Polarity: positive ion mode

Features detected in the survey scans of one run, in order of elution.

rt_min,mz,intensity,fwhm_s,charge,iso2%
15.25,508.450,4.2e1,13,-,-
15.25,568.544,2.9e1,5,-,-
15.25,579.524,2.8e1,6,-,-
15.25,304.952,2.0e1,4,-,-
15.25,680.625,1.8e1,11,-,-
15.25,497.438,1.5e1,5,-,-
15.25,167.981,1.4e1,5,-,-
15.26,652.619,2.6e1,7,-,-
15.26,682.073,1.7e1,3,-,-
15.26,545.160,1.5e1,4,-,-
15.26,589.200,6.9e1,4,-,-
15.26,182.962,6.0e1,25,-,-
15.26,646.566,4.2e1,10,-,-
15.26,540.500,3.8e1,3,-,-
15.26,676.615,3.2e1,5,-,-
15.26,572.462,2.9e1,7,-,-
15.26,498.461,2.7e1,4,-,-
15.26,541.516,2.0e1,2,-,-
15.26,697.109,1.5e1,4,-,-
15.27,471.298,6.8e1,7,1,-
15.27,604.539,4.2e1,8,-,-
15.27,526.490,3.9e1,9,-,-
15.27,505.213,3.5e1,5,-,-
15.27,528.529,1.8e1,6,-,-
15.27,428.272,1.7e1,4,-,-
15.27,450.236,1.3e1,8,-,-
15.28,610.577,3.9e1,8,-,-
15.28,638.601,3.2e1,6,-,-
15.28,511.459,3.1e1,3,-,-
15.28,337.252,2.1e1,6,-,-
15.28,633.379,1.2e1,4,-,-
15.29,592.536,5.1e1,14,-,-
15.29,145.957,4.9e1,7,-,-
15.29,191.140,4.6e1,3,-,-
15.29,543.164,4.3e1,7,-,-
15.29,393.182,2.9e1,3,-,-
15.29,674.599,2.3e1,4,-,-
15.29,631.547,1.7e1,7,-,-
15.29,500.469,1.3e1,4,-,-
15.30,595.548,3.6e1,9,-,-
15.30,117.963,2.7e1,7,-,-
15.30,525.489,2.4e1,6,-,-
15.30,539.161,2.4e1,5,-,-
15.30,441.277,2.3e1,3,-,-
15.30,609.567,2.2e1,5,-,-
15.30,671.559,1.4e1,8,-,-
15.31,115.968,5.8e1,41,-,-
15.31,592.227,5.4e1,4,-,-
15.31,554.517,4.6e1,6,-,-
15.31,622.565,4.4e1,7,-,-
15.31,634.581,4.4e1,6,-,-
15.31,548.483,4.4e1,6,-,-
15.31,494.430,3.6e1,9,-,-
15.31,542.176,3.2e1,4,-,-
15.31,586.486,2.6e1,4,-,-
15.31,527.492,2.5e1,4,-,-
15.31,967.451,2.4e1,4,-,-
15.31,436.334,1.7e1,4,-,-
15.31,573.472,1.6e1,4,-,-
15.31,102.132,1.4e1,8,-,-
15.31,765.416,1.2e1,4,-,-
15.31,615.212,5.8e1,4,1,-
15.31,578.527,5.2e1,4,-,-
15.31,532.443,3.6e1,4,-,-
15.31,591.205,3.0e1,3,-,-
15.31,513.483,1.7e1,4,-,-
15.31,968.483,1.6e1,5,-,-
15.31,559.326,1.5e1,5,-,-
15.32,243.880,7.0e1,12,-,-
15.32,524.476,5.8e1,5,-,-
15.32,594.542,5.7e1,3,-,-
15.32,496.450,3.8e1,11,-,-
15.32,506.432,3.6e1,14,-,-
15.32,607.553,3.1e1,8,-,-
15.33,223.979,4.7e1,9,-,-
15.34,560.473,5.0e1,16,-,-
15.34,165.988,4.3e1,10,-,-
15.34,596.571,3.8e1,7,-,-
15.34,245.877,3.3e1,5,-,-
15.34,531.232,3.0e1,7,-,-
15.34,100.964,2.2e1,12,-,-
15.34,657.576,1.9e1,3,-,-
15.35,564.508,6.0e1,8,-,-
15.35,634.570,5.2e1,9,-,-
15.35,551.483,3.2e1,7,-,-
15.35,138.981,2.8e1,7,-,-
15.35,651.591,2.1e1,8,-,-
15.35,103.962,1.6e1,5,-,-
15.36,536.473,5.5e1,4,-,-
15.36,568.527,5.2e1,6,-,-
15.36,552.516,4.9e1,5,-,-
15.36,666.619,3.4e1,4,-,-
15.36,591.518,3.3e1,8,-,-
15.36,539.486,3.2e1,7,-,-
15.36,449.236,3.1e1,4,-,-
15.36,572.468,3.0e1,3,-,-
15.36,556.506,2.3e1,5,-,-
15.37,140.998,7.3e1,6,-,-
15.37,538.493,6.3e1,10,-,-
15.37,427.280,6.0e1,5,-,-
15.37,624.592,4.6e1,3,-,-
15.37,591.221,2.2e1,3,-,-
15.37,156.990,2.2e1,16,-,-
15.37,616.529,3.4e1,11,-,-
15.37,284.903,3.2e1,10,-,-
15.37,482.431,3.0e1,5,-,-
15.37,549.480,2.8e1,6,-,-
15.37,301.128,1.6e1,6,-,-
15.37,302.963,1.6e1,6,-,-
15.37,286.896,1.6e1,4,-,-
15.37,156.984,1.6e1,5,-,-
15.37,111.799,1.4e1,5,-,-
15.38,496.445,4.2e1,3,-,-
15.38,314.259,3.5e1,8,-,-
15.38,478.418,1.9e1,4,-,-
15.39,606.545,5.5e1,7,-,-
15.39,245.871,3.5e1,17,-,-
15.39,565.514,3.2e1,10,-,-
15.39,609.573,2.6e1,6,-,-
15.39,605.538,2.4e1,4,-,-
15.39,114.021,2.1e1,7,-,-
15.39,136.026,1.5e1,5,-,-
15.39,516.419,1.4e1,6,-,-
15.40,568.538,5.0e1,15,-,-
15.40,512.484,4.7e1,12,-,-
15.40,622.580,4.6e1,7,-,-
15.40,618.542,4.4e1,6,-,-
15.40,165.991,3.4e1,5,-,-
15.40,638.599,3.2e1,6,-,-
15.40,586.496,3.1e1,5,-,-
15.40,525.475,2.5e1,4,-,-
15.40,702.624,2.3e1,3,-,-
15.40,716.634,2.1e1,7,-,-
15.41,508.244,5.7e1,4,-,-
15.41,574.482,4.9e1,7,-,-
15.41,529.213,4.5e1,5,-,-
15.41,317.265,3.0e1,3,-,-
15.41,531.232,2.5e1,3,-,-
15.41,541.509,2.2e1,4,-,-
15.41,651.612,2.0e1,3,-,-
15.41,698.598,1.8e1,4,-,-
15.41,170.095,1.3e1,3,-,-
15.42,492.431,2.4e1,8,-,-
15.42,117.965,2.3e1,9,-,-
15.42,571.455,2.0e1,4,-,-
15.42,550.497,6.2e1,12,-,-
15.42,646.568,4.5e1,5,-,-
15.42,676.605,3.8e1,9,-,-
15.42,581.539,3.2e1,14,-,-
15.42,498.469,3.2e1,7,1,-
15.42,615.500,3.0e1,4,-,-
15.42,706.649,2.1e1,5,-,-
15.42,601.510,2.0e1,3,-,-
15.42,613.503,1.6e1,5,-,-
15.42,665.644,1.6e1,8,-,-
15.42,687.602,1.4e1,4,-,-
15.42,580.172,1.3e1,6,-,-
15.43,541.162,4.1e1,4,1,-
15.43,589.514,3.5e1,5,-,-
15.43,658.580,3.4e1,4,-,-
15.43,670.569,2.2e1,8,-,-
15.43,544.448,2.1e1,7,-,-
15.43,547.460,1.7e1,3,-,-
15.44,548.479,6.5e1,4,-,-
15.44,383.257,6.1e1,10,-,-
15.44,524.476,5.7e1,7,-,-
15.44,610.574,5.2e1,4,-,-
15.44,688.611,3.0e1,12,-,-
15.44,591.526,2.8e1,4,-,-
15.44,663.600,2.4e1,7,-,-
15.44,103.959,2.0e1,7,-,-
15.45,552.507,7.5e1,7,1,-
15.45,383.250,7.2e1,7,-,-
15.45,604.528,4.4e1,7,-,-
15.45,223.985,4.2e1,22,-,-
15.45,623.576,3.8e1,10,-,-
15.45,607.559,3.7e1,6,-,-
15.45,497.465,1.4e1,2,-,-
15.46,561.480,2.7e1,7,-,-
15.46,506.441,2.6e1,4,-,-
15.46,927.146,2.4e1,5,-,-
15.46,492.411,1.9e1,5,-,-
15.46,679.627,1.5e1,6,-,-
15.47,578.524,6.8e1,6,-,-
15.47,662.600,3.8e1,6,-,-
15.47,664.620,3.8e1,4,-,-
15.47,666.612,3.7e1,4,-,-
15.47,572.492,2.4e1,5,-,-
15.47,113.968,2.0e1,3,-,-
15.47,511.460,1.9e1,2,-,-
15.48,580.536,7.5e1,5,-,-
15.48,538.493,6.9e1,5,-,-
15.48,650.602,4.2e1,9,-,-
15.48,581.516,3.0e1,4,-,-
15.48,480.428,1.7e1,5,-,-
15.48,606.549,5.5e1,4,-,-
15.48,633.542,3.4e1,4,-,-
15.48,146.980,2.6e1,8,-,-
15.48,720.668,1.3e1,6,-,-
15.49,522.464,5.8e1,11,-,-
